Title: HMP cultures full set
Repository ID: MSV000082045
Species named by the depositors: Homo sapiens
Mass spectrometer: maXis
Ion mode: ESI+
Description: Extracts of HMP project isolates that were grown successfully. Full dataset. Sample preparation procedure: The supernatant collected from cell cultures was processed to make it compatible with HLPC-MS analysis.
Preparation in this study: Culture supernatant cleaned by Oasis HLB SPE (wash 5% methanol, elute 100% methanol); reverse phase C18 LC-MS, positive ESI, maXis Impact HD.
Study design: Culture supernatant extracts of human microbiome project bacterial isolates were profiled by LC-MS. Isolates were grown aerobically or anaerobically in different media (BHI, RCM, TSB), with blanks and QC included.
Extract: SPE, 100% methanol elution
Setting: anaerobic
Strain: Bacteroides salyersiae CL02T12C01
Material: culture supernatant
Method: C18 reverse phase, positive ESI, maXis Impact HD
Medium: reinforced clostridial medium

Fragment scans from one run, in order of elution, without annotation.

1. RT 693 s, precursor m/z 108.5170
mz,intensity
77.0030,19
77.9963,15
86.0063,26
87.0012,32
87.1092,16
96.0080,100
97.0031,9

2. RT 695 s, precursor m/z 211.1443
mz,intensity
86.0958,11
98.0586,15
114.0961,14
131.9263,6
136.1247,7
138.1295,13
140.0507,5
155.1458,6
183.1512,9
211.1466,100

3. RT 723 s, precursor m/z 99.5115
mz,intensity
88.0049,43
88.1015,7
92.9474,9
97.0086,100
98.0059,14

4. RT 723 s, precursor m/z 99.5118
mz,intensity
87.0059,58
88.0049,56
96.0090,34
97.0072,100
97.0289,28
98.0091,61

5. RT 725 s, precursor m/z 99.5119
mz,intensity
87.0026,15
88.0009,9
90.9464,9
93.0022,8
96.0071,9
97.0093,100
98.0058,13

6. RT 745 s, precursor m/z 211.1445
mz,intensity
83.0479,4
86.0937,11
99.0644,3
123.0937,3
138.1317,7
167.1130,3
175.0751,3
178.0356,3
183.1474,9
211.1454,100

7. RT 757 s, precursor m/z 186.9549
mz,intensity
74.9459,10
85.9568,12
123.9396,20
128.9515,18
133.0563,14
146.9658,19
159.9694,23
163.9425,26
173.0759,14
181.9498,100

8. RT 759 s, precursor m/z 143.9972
mz,intensity
84.9582,100
98.0927,9
102.9695,20
104.0130,10
117.8407,11
121.0270,18
121.9642,24
122.0190,40
125.9674,10
128.9521,10
